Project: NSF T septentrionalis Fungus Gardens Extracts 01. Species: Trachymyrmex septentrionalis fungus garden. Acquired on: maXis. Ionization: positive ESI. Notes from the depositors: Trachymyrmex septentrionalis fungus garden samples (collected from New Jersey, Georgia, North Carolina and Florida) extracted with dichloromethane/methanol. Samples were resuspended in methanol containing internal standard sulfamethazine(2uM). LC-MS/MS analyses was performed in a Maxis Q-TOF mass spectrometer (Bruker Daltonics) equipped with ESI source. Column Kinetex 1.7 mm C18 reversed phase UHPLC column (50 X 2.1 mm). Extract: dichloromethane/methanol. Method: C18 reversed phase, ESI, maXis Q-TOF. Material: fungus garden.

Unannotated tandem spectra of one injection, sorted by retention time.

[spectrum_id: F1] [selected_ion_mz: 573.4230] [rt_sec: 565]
177.086 ... 9, 195.069 ... 17, 213.075 ... 8
220.091 ... 9, 239.060 ... 9, 241.069 ... 8
242.073 ... 10, 248.122 ... 6, 251.129 ... 10
301.235 ... 7, 331.228 ... 9, 359.230 ... 21
360.228 ... 8, 377.242 ... 7, 432.345 ... 6
461.301 ... 32, 462.294 ... 12, 573.420 ... 100
$$$$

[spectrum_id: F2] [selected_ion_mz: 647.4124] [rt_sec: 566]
167.977 ... 6, 173.099 ... 9, 217.114 ... 6
235.133 ... 24, 237.149 ... 6, 263.129 ... 33
264.131 ... 6, 270.280 ... 7, 281.137 ... 11
303.151 ... 6, 475.266 ... 19, 535.281 ... 15
538.330 ... 11, 551.516 ... 6, 587.398 ... 31
627.511 ... 7, 644.402 ... 7, 647.410 ... 100
$$$$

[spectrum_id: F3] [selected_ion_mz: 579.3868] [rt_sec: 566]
199.146 ... 6, 213.116 ... 4, 251.125 ... 5
327.662 ... 4, 353.113 ... 4, 393.198 ... 4
437.232 ... 3, 460.136 ... 4, 465.244 ... 10
466.244 ... 4, 467.261 ... 17, 521.304 ... 4
523.323 ... 4, 559.318 ... 4, 576.466 ... 4
576.513 ... 4, 577.369 ... 19, 579.386 ... 100
$$$$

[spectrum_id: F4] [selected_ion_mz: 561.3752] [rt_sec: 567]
187.147 ... 9, 227.178 ... 9, 237.115 ... 23
238.111 ... 9, 251.046 ... 16, 282.283 ... 11
285.145 ... 9, 310.309 ... 29, 327.323 ... 9
404.285 ... 10, 449.249 ... 21, 451.258 ... 8
524.303 ... 8, 544.511 ... 10, 558.401 ... 8
558.440 ... 22, 559.406 ... 9, 561.374 ... 100
$$$$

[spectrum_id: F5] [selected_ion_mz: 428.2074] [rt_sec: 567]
175.107 ... 8, 187.147 ... 5, 191.141 ... 50
253.196 ... 6, 260.019 ... 54, 261.028 ... 7
271.205 ... 7, 316.081 ... 100, 317.084 ... 20
331.298 ... 6, 369.313 ... 6, 372.147 ... 52
373.145 ... 18, 374.143 ... 6, 393.351 ... 18
411.362 ... 44, 412.365 ... 7, 428.207 ... 90
$$$$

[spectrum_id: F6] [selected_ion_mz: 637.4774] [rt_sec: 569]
223.140 ... 97, 251.136 ... 35, 269.153 ... 78
335.199 ... 23, 353.204 ... 45, 363.260 ... 48
381.273 ... 100, 382.279 ... 32, 423.285 ... 41
424.297 ... 32, 441.301 ... 38, 465.336 ... 39
525.350 ... 24, 553.414 ... 53, 554.420 ... 22
577.456 ... 29, 634.423 ... 21, 637.486 ... 36
$$$$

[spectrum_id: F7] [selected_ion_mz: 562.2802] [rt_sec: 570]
189.127 ... 3, 191.143 ... 2, 231.176 ... 3
233.153 ... 3, 247.205 ... 100, 248.210 ... 14
282.279 ... 10, 300.049 ... 2, 310.312 ... 13
327.339 ... 2, 339.232 ... 3, 356.114 ... 9
357.115 ... 3, 395.294 ... 8, 396.299 ... 3
506.218 ... 2, 507.221 ... 3, 562.281 ... 17
$$$$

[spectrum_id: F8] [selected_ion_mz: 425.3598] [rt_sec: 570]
186.106 ... 2, 191.071 ... 2, 205.034 ... 1
207.004 ... 2, 260.020 ... 1, 268.127 ... 2
283.167 ... 1, 299.159 ... 2, 299.181 ... 3
312.081 ... 1, 314.186 ... 10, 315.199 ... 2
316.081 ... 3, 326.880 ... 1, 355.230 ... 4
370.247 ... 4, 382.326 ... 1, 425.360 ... 100
$$$$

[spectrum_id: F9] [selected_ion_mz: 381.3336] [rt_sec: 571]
203.229 ... 19, 221.118 ... 19, 222.124 ... 28
225.160 ... 22, 237.083 ... 19, 250.162 ... 16
265.184 ... 29, 266.189 ... 17, 279.064 ... 16
320.158 ... 23, 321.152 ... 100, 323.272 ... 22
349.211 ... 14, 363.204 ... 39, 364.210 ... 45
365.200 ... 15, 379.225 ... 89, 381.329 ... 17
$$$$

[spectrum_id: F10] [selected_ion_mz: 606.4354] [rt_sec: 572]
217.121 ... 4, 235.138 ... 3, 258.149 ... 5
262.143 ... 4, 276.157 ... 41, 277.164 ... 6
280.151 ... 4, 304.154 ... 23, 305.162 ... 6
322.164 ... 100, 323.167 ... 26, 388.285 ... 8
416.280 ... 4, 434.289 ... 28, 435.291 ... 7
494.303 ... 7, 546.409 ... 6, 606.432 ... 28
$$$$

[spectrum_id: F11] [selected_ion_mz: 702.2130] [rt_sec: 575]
184.074 ... 14, 223.064 ... 17, 225.044 ... 21
266.999 ... 7, 281.051 ... 15, 285.010 ... 28
299.060 ... 47, 300.061 ... 10, 341.020 ... 19
342.019 ... 9, 355.068 ... 100, 356.071 ... 32
357.064 ... 15, 359.028 ... 37, 360.025 ... 13
371.104 ... 8, 373.083 ... 11, 429.087 ... 13
$$$$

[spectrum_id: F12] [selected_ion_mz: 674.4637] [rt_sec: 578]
184.073 ... 27, 250.146 ... 24, 255.090 ... 23
266.135 ... 26, 293.175 ... 28, 294.137 ... 21
295.131 ... 29, 312.145 ... 27, 335.219 ... 75
341.224 ... 20, 391.278 ... 35, 421.258 ... 22
422.257 ... 21, 533.380 ... 22, 575.503 ... 100
576.494 ... 39, 611.474 ... 18, 674.461 ... 98
$$$$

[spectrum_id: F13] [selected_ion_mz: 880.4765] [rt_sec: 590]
184.080 ... 5, 268.003 ... 6, 283.996 ... 7
284.994 ... 6, 305.980 ... 100, 306.983 ... 22
307.991 ... 5, 322.019 ... 4, 363.187 ... 5
378.199 ... 4, 575.508 ... 8, 576.496 ... 6
577.514 ... 10, 655.781 ... 4, 877.701 ... 7
878.496 ... 5, 878.566 ... 16, 880.472 ... 35
$$$$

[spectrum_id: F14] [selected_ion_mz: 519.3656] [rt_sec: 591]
206.165 ... 6, 207.182 ... 5, 208.176 ... 6
233.229 ... 6, 251.046 ... 14, 256.228 ... 7
269.260 ... 7, 299.063 ... 6, 307.115 ... 5
309.109 ... 7, 352.182 ... 7, 363.170 ... 5
364.172 ... 9, 407.242 ... 41, 408.239 ... 11
419.235 ... 6, 497.801 ... 5, 519.369 ... 100
$$$$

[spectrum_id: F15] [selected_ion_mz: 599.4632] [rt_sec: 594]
177.090 ... 57, 187.063 ... 14, 193.119 ... 52
207.102 ... 14, 239.163 ... 15, 264.119 ... 14
284.268 ... 13, 295.189 ... 41, 317.212 ... 14
322.247 ... 13, 337.238 ... 39, 344.276 ... 14
346.322 ... 16, 376.321 ... 13, 455.342 ... 13
489.402 ... 14, 537.454 ... 17, 599.462 ... 100
$$$$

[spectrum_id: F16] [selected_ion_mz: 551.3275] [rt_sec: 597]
167.990 ... 9, 191.140 ... 9, 204.173 ... 9
285.004 ... 8, 323.195 ... 10, 327.082 ... 35
328.077 ... 27, 383.137 ... 100, 384.145 ... 19
394.234 ... 9, 423.465 ... 9, 439.202 ... 57
440.208 ... 62, 478.341 ... 10, 495.267 ... 8
499.094 ... 8, 503.262 ... 9, 536.450 ... 8
$$$$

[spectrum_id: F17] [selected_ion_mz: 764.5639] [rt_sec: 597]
184.073 ... 23, 185.077 ... 4, 186.078 ... 5
187.082 ... 2, 305.149 ... 1, 324.155 ... 1
561.495 ... 1, 575.499 ... 2, 576.511 ... 4
577.507 ... 1, 593.412 ... 1, 705.539 ... 3
706.528 ... 2, 707.543 ... 1, 760.581 ... 1
761.531 ... 1, 762.507 ... 2, 764.563 ... 100
$$$$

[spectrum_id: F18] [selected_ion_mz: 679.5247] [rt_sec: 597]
187.119 ... 8, 279.133 ... 25, 335.201 ... 24
335.272 ... 8, 364.265 ... 11, 391.258 ... 100
392.258 ... 16, 409.265 ... 29, 465.329 ... 8
495.252 ... 10, 521.393 ... 43, 522.409 ... 10
595.467 ... 42, 596.476 ... 9, 621.421 ... 9
676.547 ... 8, 677.456 ... 7, 679.515 ... 12
$$$$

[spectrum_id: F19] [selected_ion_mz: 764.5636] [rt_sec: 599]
184.074 ... 100, 185.079 ... 17, 186.081 ... 12
191.150 ... 4, 325.202 ... 4, 337.273 ... 5
435.290 ... 4, 493.388 ... 5, 547.408 ... 7
575.530 ... 4, 576.502 ... 5, 577.503 ... 5
627.539 ... 5, 705.528 ... 6, 761.506 ... 7
761.572 ... 7, 762.504 ... 5, 764.564 ... 49
$$$$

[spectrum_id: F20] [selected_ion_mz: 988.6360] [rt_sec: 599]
286.988 ... 5, 331.152 ... 5, 335.153 ... 8
353.165 ... 4, 359.145 ... 7, 387.899 ... 4
405.925 ... 5, 414.192 ... 6, 432.199 ... 13
450.209 ... 5, 478.397 ... 5, 488.268 ... 4
489.258 ... 6, 802.548 ... 5, 928.610 ... 11
986.616 ... 21, 986.778 ... 5, 988.633 ... 100
$$$$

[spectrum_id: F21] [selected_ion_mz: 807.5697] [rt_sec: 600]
184.075 ... 32, 236.032 ... 58, 311.114 ... 30
368.178 ... 17, 463.278 ... 17, 573.477 ... 25
574.508 ... 20, 598.499 ... 15, 601.530 ... 21
604.538 ... 15, 623.500 ... 100, 624.497 ... 44
625.516 ... 17, 747.494 ... 99, 748.500 ... 28
749.502 ... 26, 750.502 ... 15, 805.511 ... 52
$$$$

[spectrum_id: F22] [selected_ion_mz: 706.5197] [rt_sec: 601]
251.242 ... 20, 281.165 ... 19, 326.199 ... 24
337.179 ... 28, 438.283 ... 48, 464.282 ... 25
482.270 ... 19, 534.348 ... 19, 550.403 ... 22
563.797 ... 21, 564.505 ... 29, 594.403 ... 53
596.441 ... 20, 645.607 ... 19, 646.455 ... 38
666.643 ... 20, 703.493 ... 23, 706.510 ... 100
$$$$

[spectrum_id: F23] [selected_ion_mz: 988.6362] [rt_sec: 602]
189.068 ... 7, 207.111 ... 7, 335.145 ... 8
358.206 ... 9, 389.923 ... 6, 395.167 ... 15
422.235 ... 7, 433.201 ... 8, 450.217 ... 11
507.368 ... 7, 542.307 ... 6, 927.585 ... 8
928.616 ... 15, 930.586 ... 6, 984.672 ... 6
985.650 ... 14, 986.621 ... 20, 988.637 ... 100
$$$$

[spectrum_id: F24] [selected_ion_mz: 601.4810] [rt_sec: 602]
179.064 ... 11, 210.127 ... 11, 280.239 ... 8
281.169 ... 10, 319.197 ... 13, 321.244 ... 15
344.194 ... 10, 396.329 ... 9, 400.311 ... 7
472.393 ... 8, 475.065 ... 8, 475.361 ... 6
489.334 ... 8, 495.349 ... 6, 541.438 ... 8
598.457 ... 27, 599.454 ... 13, 601.482 ... 100
$$$$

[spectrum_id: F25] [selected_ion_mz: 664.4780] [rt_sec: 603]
216.135 ... 8, 257.224 ... 7, 334.200 ... 14
380.201 ... 11, 381.214 ... 9, 396.232 ... 10
436.264 ... 9, 438.245 ... 8, 440.228 ... 16
441.229 ... 7, 448.337 ... 7, 492.334 ... 17
550.380 ... 11, 552.349 ... 65, 553.358 ... 24
554.361 ... 13, 662.498 ... 51, 664.481 ... 100
$$$$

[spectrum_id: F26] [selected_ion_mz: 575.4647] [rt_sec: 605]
185.155 ... 5, 195.173 ... 4, 204.064 ... 6
207.121 ... 5, 217.121 ... 4, 233.241 ... 5
257.227 ... 5, 319.224 ... 20, 320.240 ... 4
333.061 ... 6, 338.079 ... 5, 355.222 ... 4
375.250 ... 5, 411.274 ... 4, 443.238 ... 5
555.404 ... 4, 573.501 ... 7, 575.466 ... 100
$$$$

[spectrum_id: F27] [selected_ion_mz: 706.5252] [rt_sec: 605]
205.125 ... 4, 265.173 ... 4, 280.154 ... 8
306.130 ... 5, 316.118 ... 4, 324.145 ... 6
418.261 ... 7, 436.268 ... 6, 438.276 ... 4
446.249 ... 5, 482.273 ... 20, 483.288 ... 5
550.404 ... 10, 594.398 ... 53, 595.402 ... 21
596.408 ... 6, 703.533 ... 7, 706.524 ... 100
$$$$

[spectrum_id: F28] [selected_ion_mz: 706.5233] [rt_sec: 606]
293.143 ... 6, 306.133 ... 11, 370.157 ... 7
404.243 ... 7, 419.330 ... 6, 436.271 ... 10
437.260 ... 8, 464.258 ... 7, 482.275 ... 30
483.275 ... 15, 504.341 ... 7, 550.408 ... 14
594.403 ... 71, 595.403 ... 27, 596.403 ... 9
702.502 ... 15, 703.506 ... 24, 706.522 ... 100
$$$$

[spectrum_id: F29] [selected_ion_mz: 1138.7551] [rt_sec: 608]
563.230 ... 68, 564.226 ... 17, 619.289 ... 53
620.288 ... 25, 675.351 ... 67, 676.355 ... 24
729.286 ... 100, 730.292 ... 40, 731.420 ... 77
732.416 ... 44, 733.426 ... 15, 785.355 ... 78
786.361 ... 38, 787.476 ... 31, 841.416 ... 39
842.419 ... 32, 843.548 ... 34, 1138.753 ... 14
$$$$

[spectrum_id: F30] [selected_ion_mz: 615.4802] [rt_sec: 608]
177.089 ... 100, 178.089 ... 12, 193.119 ... 71
195.066 ... 18, 197.081 ... 6, 223.060 ... 5
241.068 ... 6, 265.177 ... 4, 282.225 ... 4
309.205 ... 27, 337.234 ... 36, 338.237 ... 7
339.242 ... 4, 353.265 ... 10, 354.285 ... 3
469.350 ... 22, 497.391 ... 4, 613.395 ... 3
$$$$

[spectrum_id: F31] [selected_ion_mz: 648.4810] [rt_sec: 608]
177.089 ... 41, 190.122 ... 17, 245.111 ... 24
265.176 ... 16, 276.158 ... 16, 286.145 ... 94
287.149 ... 14, 304.154 ... 83, 322.167 ... 24
332.225 ... 16, 337.234 ... 35, 360.213 ... 16
378.226 ... 100, 379.227 ... 15, 406.223 ... 38
407.224 ... 13, 434.292 ... 28, 646.258 ... 40
$$$$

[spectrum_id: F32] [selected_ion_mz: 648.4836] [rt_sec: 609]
177.086 ... 13, 190.122 ... 12, 193.122 ... 14
217.123 ... 11, 245.116 ... 10, 286.143 ... 73
287.150 ... 13, 304.153 ... 30, 322.167 ... 22
351.160 ... 9, 378.229 ... 90, 379.231 ... 28
406.224 ... 41, 407.225 ... 13, 490.356 ... 13
536.358 ... 10, 646.253 ... 100, 648.479 ... 10
$$$$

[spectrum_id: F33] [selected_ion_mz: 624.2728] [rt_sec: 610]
221.043 ... 16, 239.053 ... 8, 305.083 ... 17
345.159 ... 11, 346.163 ... 8, 361.135 ... 36
362.138 ... 8, 380.057 ... 11, 401.218 ... 8
417.202 ... 14, 418.103 ... 10, 512.141 ... 34
513.148 ... 14, 568.207 ... 92, 569.212 ... 54
570.209 ... 17, 621.416 ... 7, 624.275 ... 100
$$$$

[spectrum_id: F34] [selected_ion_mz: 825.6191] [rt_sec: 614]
260.164 ... 15, 266.116 ... 4, 283.123 ... 4
288.160 ... 12, 306.173 ... 9, 307.172 ... 7
332.148 ... 10, 334.166 ... 100, 335.166 ... 14
350.196 ... 3, 352.178 ... 16, 464.300 ... 7
465.300 ... 4, 599.501 ... 8, 761.533 ... 4
769.552 ... 4, 821.549 ... 4, 823.570 ... 8
$$$$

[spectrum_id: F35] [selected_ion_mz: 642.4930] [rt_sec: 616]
193.050 ... 17, 202.073 ... 27, 211.060 ... 60
213.075 ... 9, 229.070 ... 100, 230.074 ... 7
252.018 ... 5, 268.195 ... 11, 296.187 ... 25
314.193 ... 16, 331.246 ... 5, 332.214 ... 5
361.352 ... 5, 398.323 ... 10, 407.303 ... 5
426.321 ... 7, 444.334 ... 8, 534.162 ... 5
$$$$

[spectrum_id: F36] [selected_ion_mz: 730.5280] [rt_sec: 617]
184.072 ... 19, 211.096 ... 12, 239.093 ... 75
240.099 ... 8, 257.097 ... 19, 294.136 ... 30
295.150 ... 9, 312.145 ... 8, 391.280 ... 54
392.290 ... 9, 477.315 ... 25, 478.323 ... 12
560.266 ... 29, 561.263 ... 10, 589.451 ... 9
589.518 ... 25, 728.505 ... 25, 730.523 ... 100
$$$$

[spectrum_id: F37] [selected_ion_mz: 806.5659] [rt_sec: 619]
306.169 ... 21, 316.153 ... 25, 332.146 ... 18
334.166 ... 56, 352.177 ... 49, 597.492 ... 14
601.513 ... 31, 603.533 ... 33, 619.471 ... 17
622.466 ... 12, 623.502 ... 100, 624.502 ... 46
625.529 ... 25, 626.515 ... 14, 747.493 ... 46
748.502 ... 35, 749.503 ... 56, 806.560 ... 86
$$$$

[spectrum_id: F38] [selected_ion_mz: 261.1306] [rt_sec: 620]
184.100 ... 9, 199.109 ... 10, 226.162 ... 11
244.170 ... 14, 258.980 ... 5, 261.129 ... 100
$$$$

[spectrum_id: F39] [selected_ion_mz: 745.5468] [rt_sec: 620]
251.087 ... 15, 265.253 ... 8, 308.148 ... 9
338.278 ... 10, 600.508 ... 45, 601.510 ... 33
602.520 ... 11, 603.535 ... 33, 604.531 ... 15
632.411 ... 14, 666.529 ... 20, 684.516 ... 32
685.526 ... 12, 686.522 ... 9, 688.510 ... 21
742.521 ... 26, 743.527 ... 21, 745.543 ... 100
$$$$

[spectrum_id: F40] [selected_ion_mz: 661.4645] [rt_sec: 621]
183.087 ... 6, 231.104 ... 6, 277.217 ... 6
295.191 ... 10, 298.267 ... 6, 353.249 ... 6
477.318 ... 17, 478.314 ... 11, 489.317 ... 8
495.265 ... 9, 509.335 ... 7, 549.335 ... 25
602.360 ... 6, 602.457 ... 9, 607.396 ... 6
658.986 ... 6, 659.509 ... 11, 661.466 ... 100
$$$$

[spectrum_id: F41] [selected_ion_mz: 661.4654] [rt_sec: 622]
199.078 ... 6, 217.193 ... 7, 225.073 ... 6
234.192 ... 5, 244.135 ... 20, 297.216 ... 8
305.074 ... 8, 477.314 ... 18, 490.329 ... 6
495.264 ... 9, 519.375 ... 7, 549.337 ... 19
551.324 ... 7, 599.497 ... 6, 603.461 ... 6
604.467 ... 7, 642.213 ... 7, 661.467 ... 100
$$$$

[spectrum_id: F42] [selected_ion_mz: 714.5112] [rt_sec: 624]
193.159 ... 14, 304.261 ... 5, 363.175 ... 24
364.180 ... 6, 378.332 ... 6, 419.240 ... 7
420.242 ... 6, 433.310 ... 100, 434.308 ... 33
497.280 ... 29, 573.485 ... 53, 574.493 ... 14
575.504 ... 37, 576.513 ... 18, 577.512 ... 12
578.520 ... 11, 654.553 ... 6, 712.521 ... 6
$$$$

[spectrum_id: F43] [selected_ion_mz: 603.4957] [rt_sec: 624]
208.132 ... 8, 223.129 ... 5, 239.062 ... 5
241.192 ... 8, 257.299 ... 5, 287.236 ... 17
303.227 ... 5, 321.241 ... 25, 322.251 ... 19
380.267 ... 6, 541.466 ... 6, 583.363 ... 7
583.598 ... 6, 599.478 ... 5, 600.462 ... 10
601.305 ... 11, 601.517 ... 8, 603.496 ... 100
$$$$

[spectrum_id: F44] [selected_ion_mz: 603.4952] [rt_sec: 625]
179.001 ... 12, 259.167 ... 17, 261.178 ... 16
267.090 ... 17, 293.279 ... 14, 303.228 ... 13
313.203 ... 12, 322.244 ... 27, 323.316 ... 22
362.346 ... 21, 364.362 ... 13, 395.370 ... 14
440.325 ... 14, 568.493 ... 13, 583.388 ... 19
601.463 ... 13, 601.528 ... 36, 603.502 ... 100
$$$$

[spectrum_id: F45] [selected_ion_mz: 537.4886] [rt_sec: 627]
221.078 ... 14, 221.230 ... 9, 247.174 ... 11
250.273 ... 12, 262.252 ... 100, 263.231 ... 13
263.254 ... 18, 264.273 ... 20, 280.264 ... 18
281.298 ... 14, 282.278 ... 79, 293.061 ... 10
299.071 ... 11, 310.317 ... 10, 355.067 ... 10
501.081 ... 9, 534.567 ... 13, 535.479 ... 11
$$$$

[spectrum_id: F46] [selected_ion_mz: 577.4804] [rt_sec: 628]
169.989 ... 8, 205.163 ... 12, 228.149 ... 10
251.043 ... 10, 253.183 ... 11, 267.203 ... 9
269.173 ... 13, 297.287 ... 7, 310.309 ... 8
321.233 ... 22, 347.261 ... 10, 372.137 ... 8
403.287 ... 12, 465.327 ... 11, 515.399 ... 15
517.424 ... 10, 575.436 ... 26, 577.474 ... 100
$$$$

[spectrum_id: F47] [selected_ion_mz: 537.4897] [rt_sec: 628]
165.075 ... 17, 200.154 ... 16, 250.274 ... 18
257.267 ... 21, 259.185 ... 12, 262.256 ... 61
264.266 ... 100, 265.271 ... 12, 282.280 ... 49
283.283 ... 36, 284.290 ... 23, 285.216 ... 15
291.011 ... 15, 341.308 ... 14, 357.313 ... 14
368.127 ... 12, 389.394 ... 17, 482.288 ... 13
$$$$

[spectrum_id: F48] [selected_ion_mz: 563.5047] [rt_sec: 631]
262.252 ... 73, 263.252 ... 45, 281.298 ... 32
282.284 ... 19, 294.157 ... 17, 298.210 ... 15
300.046 ... 20, 310.312 ... 38, 327.328 ... 16
352.290 ... 19, 377.317 ... 17, 449.290 ... 100
450.291 ... 65, 452.300 ... 14, 544.498 ... 15
561.332 ... 24, 561.405 ... 82, 561.521 ... 16
$$$$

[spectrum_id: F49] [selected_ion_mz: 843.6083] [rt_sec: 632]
257.084 ... 4, 335.214 ... 7, 339.102 ... 9
340.111 ... 4, 393.151 ... 4, 395.200 ... 5
479.298 ... 4, 537.353 ... 4, 565.411 ... 7
599.506 ... 4, 761.611 ... 13, 762.611 ... 16
782.571 ... 4, 783.583 ... 42, 784.485 ... 4
784.586 ... 19, 785.576 ... 4, 843.609 ... 100
$$$$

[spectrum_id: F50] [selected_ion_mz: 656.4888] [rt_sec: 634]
192.139 ... 16, 195.056 ... 5, 196.068 ... 6
209.082 ... 8, 209.130 ... 7, 264.124 ... 15
265.124 ... 7, 269.102 ... 6, 282.135 ... 9
367.275 ... 5, 394.077 ... 5, 414.234 ... 6
434.255 ... 7, 544.354 ... 6, 545.359 ... 10
546.385 ... 26, 547.368 ... 7, 656.481 ... 100
$$$$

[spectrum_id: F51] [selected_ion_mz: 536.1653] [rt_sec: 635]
225.049 ... 7, 239.097 ... 22, 267.007 ... 7
281.050 ... 38, 282.053 ... 15, 282.286 ... 12
299.062 ... 100, 300.065 ... 35, 301.059 ... 16
326.967 ... 13, 327.963 ... 10, 343.005 ... 10
344.978 ... 29, 345.974 ... 12, 359.031 ... 19
362.988 ... 7, 415.035 ... 16, 416.059 ... 7
$$$$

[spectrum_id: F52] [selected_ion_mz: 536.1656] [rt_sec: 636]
223.060 ... 5, 225.040 ... 7, 239.098 ... 11
281.052 ... 25, 281.336 ... 6, 282.052 ... 13
282.284 ... 16, 299.062 ... 100, 300.061 ... 30
301.065 ... 16, 302.057 ... 5, 326.969 ... 17
344.974 ... 16, 346.974 ... 6, 355.074 ... 9
359.025 ... 9, 416.030 ... 9, 417.029 ... 15
$$$$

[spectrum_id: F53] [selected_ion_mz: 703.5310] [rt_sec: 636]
177.089 ... 54, 178.092 ... 14, 193.119 ... 17
206.140 ... 9, 265.176 ... 100, 279.182 ... 9
337.234 ... 70, 353.265 ... 16, 355.072 ... 7
425.329 ... 35, 426.325 ... 8, 438.285 ... 7
498.383 ... 7, 550.409 ... 12, 561.492 ... 12
562.501 ... 7, 594.398 ... 11, 701.269 ... 8
$$$$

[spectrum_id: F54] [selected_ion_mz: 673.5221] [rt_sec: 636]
177.087 ... 85, 178.090 ... 9, 193.118 ... 60
194.128 ... 5, 233.184 ... 4, 265.178 ... 58
266.177 ... 6, 281.207 ... 8, 337.235 ... 100
338.239 ... 12, 339.240 ... 5, 354.273 ... 5
425.323 ... 17, 426.326 ... 9, 497.385 ... 13
498.386 ... 11, 577.517 ... 5, 671.506 ... 8
$$$$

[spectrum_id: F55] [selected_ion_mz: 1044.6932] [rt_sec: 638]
387.209 ... 3, 409.172 ... 4, 432.199 ... 9
433.208 ... 5, 451.217 ... 7, 452.219 ... 4
506.268 ... 11, 549.311 ... 3, 602.464 ... 3
667.295 ... 5, 672.963 ... 4, 876.661 ... 3
966.983 ... 4, 984.702 ... 5, 985.682 ... 5
1041.720 ... 3, 1042.669 ... 10, 1044.694 ... 100
$$$$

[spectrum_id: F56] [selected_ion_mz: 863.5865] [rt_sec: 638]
282.276 ... 5, 311.107 ... 16, 312.117 ... 9
323.108 ... 5, 417.221 ... 5, 583.191 ... 5
623.505 ... 5, 747.502 ... 5, 770.396 ... 6
803.557 ... 12, 804.562 ... 8, 805.557 ... 6
806.569 ... 8, 859.628 ... 12, 860.536 ... 7
860.615 ... 9, 861.577 ... 23, 863.587 ... 100
$$$$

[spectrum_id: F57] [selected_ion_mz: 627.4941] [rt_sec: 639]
194.112 ... 18, 237.110 ... 7, 253.177 ... 7
258.105 ... 8, 283.259 ... 10, 299.081 ... 11
342.267 ... 11, 347.261 ... 22, 348.258 ... 10
351.210 ... 8, 355.064 ... 9, 389.256 ... 7
398.295 ... 7, 439.198 ... 7, 447.286 ... 15
555.384 ... 8, 612.514 ... 9, 627.494 ... 100
$$$$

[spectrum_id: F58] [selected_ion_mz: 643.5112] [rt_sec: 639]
177.088 ... 100, 178.092 ... 14, 193.119 ... 86
194.128 ... 7, 265.179 ... 10, 295.236 ... 3
297.279 ... 5, 312.231 ... 4, 337.231 ... 60
338.246 ... 5, 339.238 ... 5, 353.264 ... 30
354.258 ... 3, 355.238 ... 4, 405.210 ... 3
497.381 ... 44, 498.391 ... 11, 641.537 ... 3
$$$$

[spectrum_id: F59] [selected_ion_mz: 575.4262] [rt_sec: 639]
183.119 ... 6, 207.170 ... 9, 208.173 ... 7
249.147 ... 8, 271.197 ... 10, 279.235 ... 7
333.162 ... 8, 351.177 ... 5, 377.270 ... 8
385.020 ... 5, 406.296 ... 7, 458.325 ... 11
463.300 ... 40, 464.318 ... 18, 465.309 ... 7
515.410 ... 7, 557.514 ... 5, 575.433 ... 100
$$$$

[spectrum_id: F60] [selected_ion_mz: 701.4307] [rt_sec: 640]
193.126 ... 3, 209.044 ... 3, 215.086 ... 3
239.050 ... 3, 283.285 ... 3, 285.012 ... 4
299.066 ... 5, 312.298 ... 4, 337.251 ... 3
411.393 ... 3, 419.181 ... 3, 512.267 ... 3
561.485 ... 19, 562.481 ... 6, 594.420 ... 3
625.398 ... 6, 699.572 ... 4, 701.431 ... 100
$$$$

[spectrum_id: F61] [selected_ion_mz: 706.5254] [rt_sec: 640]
252.073 ... 6, 263.148 ... 10, 344.196 ... 7
390.182 ... 7, 453.219 ... 7, 482.287 ... 6
492.329 ... 6, 565.337 ... 8, 566.346 ... 7
579.358 ... 12, 594.399 ... 29, 604.450 ... 6
637.470 ... 6, 691.482 ... 17, 692.504 ... 11
703.436 ... 9, 704.460 ... 7, 706.523 ... 100
$$$$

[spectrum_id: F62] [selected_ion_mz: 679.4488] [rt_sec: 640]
380.170 ... 12, 439.048 ... 14, 455.192 ... 20
511.263 ... 100, 512.259 ... 14, 512.406 ... 13
552.328 ... 15, 563.509 ... 16, 567.321 ... 63
568.321 ... 28, 569.327 ... 21, 623.392 ... 20
675.478 ... 12, 675.565 ... 17, 676.482 ... 16
676.534 ... 17, 677.404 ... 20, 677.565 ... 22
$$$$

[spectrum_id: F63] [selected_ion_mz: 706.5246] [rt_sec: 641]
291.139 ... 7, 310.055 ... 7, 318.202 ... 8
365.212 ... 8, 438.294 ... 10, 520.331 ... 9
521.342 ... 8, 551.414 ... 8, 562.484 ... 18
565.349 ... 20, 566.357 ... 12, 579.367 ... 14
594.407 ... 38, 595.405 ... 21, 691.491 ... 25
692.494 ... 30, 703.443 ... 11, 706.523 ... 100
$$$$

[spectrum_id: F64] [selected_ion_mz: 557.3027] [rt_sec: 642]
225.036 ... 8, 236.143 ... 6, 241.145 ... 7
244.129 ... 6, 247.045 ... 6, 255.159 ... 7
264.174 ... 10, 266.189 ... 16, 271.154 ... 7
278.109 ... 8, 332.230 ... 7, 390.314 ... 31
391.319 ... 31, 392.321 ... 8, 422.280 ... 23
436.184 ... 7, 515.466 ... 7, 557.303 ... 100
$$$$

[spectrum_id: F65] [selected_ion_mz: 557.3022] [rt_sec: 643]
184.112 ... 14, 219.212 ... 12, 225.039 ... 14
251.166 ... 14, 260.062 ... 15, 266.189 ... 27
282.135 ... 11, 284.291 ... 27, 285.004 ... 14
321.201 ... 13, 321.241 ... 16, 333.234 ... 14
390.314 ... 42, 391.323 ... 24, 411.191 ... 13
514.353 ... 12, 555.291 ... 15, 557.305 ... 100
$$$$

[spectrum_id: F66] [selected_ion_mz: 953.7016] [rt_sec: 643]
388.175 ... 8, 406.187 ... 41, 407.188 ... 6
415.171 ... 12, 462.250 ... 8, 527.301 ... 5
563.228 ... 100, 564.228 ... 22, 565.236 ... 11
619.291 ... 68, 620.292 ... 18, 621.292 ... 8
675.352 ... 40, 676.360 ... 14, 711.275 ... 13
731.417 ... 34, 732.422 ... 19, 733.417 ... 11
$$$$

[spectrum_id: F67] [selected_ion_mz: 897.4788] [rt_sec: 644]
201.090 ... 7, 219.173 ... 9, 415.168 ... 24
471.242 ... 14, 563.228 ... 100, 564.235 ... 37
565.234 ... 13, 619.290 ... 84, 620.292 ... 37
621.297 ... 6, 675.350 ... 55, 676.369 ... 15
677.358 ... 6, 711.285 ... 7, 712.290 ... 7
731.423 ... 11, 733.411 ... 7, 879.453 ... 7
$$$$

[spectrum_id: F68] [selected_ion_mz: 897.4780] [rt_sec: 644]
201.095 ... 6, 385.159 ... 4, 415.185 ... 10
416.187 ... 5, 528.296 ... 7, 563.225 ... 100
564.229 ... 43, 565.233 ... 9, 619.290 ... 91
620.291 ... 34, 621.288 ... 8, 621.340 ... 4
675.356 ... 64, 676.355 ... 24, 677.359 ... 5
711.287 ... 11, 731.414 ... 7, 732.418 ... 9
$$$$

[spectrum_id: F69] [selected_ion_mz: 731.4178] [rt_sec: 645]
189.098 ... 12, 251.140 ... 13, 279.138 ... 21
363.268 ... 15, 391.263 ... 100, 446.285 ... 11
453.216 ... 11, 521.386 ... 24, 539.395 ... 11
559.459 ... 11, 561.310 ... 13, 569.308 ... 17
571.317 ... 11, 576.519 ... 11, 589.545 ... 13
623.461 ... 17, 728.595 ... 14, 731.409 ... 73
$$$$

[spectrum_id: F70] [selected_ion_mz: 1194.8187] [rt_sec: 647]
563.223 ... 30, 619.286 ... 51, 620.298 ... 24
675.350 ... 91, 676.362 ... 24, 677.362 ... 30
729.287 ... 69, 730.295 ... 46, 731.414 ... 86
732.426 ... 35, 785.347 ... 78, 786.349 ... 66
788.491 ... 24, 841.416 ... 100, 842.420 ... 43
897.482 ... 37, 898.487 ... 30, 1194.823 ... 31
$$$$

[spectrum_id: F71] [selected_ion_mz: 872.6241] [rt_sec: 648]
249.236 ... 2, 256.130 ... 2, 362.158 ... 6
363.162 ... 8, 368.337 ... 2, 380.172 ... 4
381.175 ... 3, 403.357 ... 3, 437.236 ... 2
572.233 ... 2, 602.372 ... 2, 756.534 ... 2
760.498 ... 4, 812.607 ... 10, 813.586 ... 4
869.630 ... 2, 870.612 ... 14, 872.620 ... 100
$$$$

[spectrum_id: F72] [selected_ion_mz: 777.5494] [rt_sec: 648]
184.073 ... 44, 221.078 ... 5, 239.099 ... 5
265.072 ... 5, 267.085 ... 13, 268.094 ... 6
285.097 ... 13, 524.356 ... 4, 575.503 ... 4
576.514 ... 5, 597.475 ... 8, 605.397 ... 9
666.431 ... 4, 717.511 ... 10, 718.531 ... 7
721.471 ... 5, 775.535 ... 34, 777.547 ... 100
$$$$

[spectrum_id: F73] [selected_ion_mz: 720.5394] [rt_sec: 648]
241.160 ... 9, 280.153 ... 10, 295.223 ... 8
299.147 ... 7, 436.266 ... 8, 452.306 ... 13
496.290 ... 22, 522.300 ... 7, 548.396 ... 13
564.430 ... 19, 565.440 ... 10, 577.520 ... 16
578.534 ... 15, 608.417 ... 68, 609.417 ... 12
705.502 ... 16, 706.497 ... 15, 720.545 ... 100
$$$$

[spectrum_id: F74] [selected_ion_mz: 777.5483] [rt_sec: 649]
184.073 ... 34, 221.076 ... 5, 267.083 ... 17
268.088 ... 9, 285.097 ... 15, 286.096 ... 6
341.164 ... 6, 355.075 ... 7, 575.498 ... 6
597.488 ... 11, 598.502 ... 5, 663.406 ... 8
665.421 ... 6, 693.991 ... 5, 717.523 ... 13
721.469 ... 8, 775.536 ... 44, 777.548 ... 100
$$$$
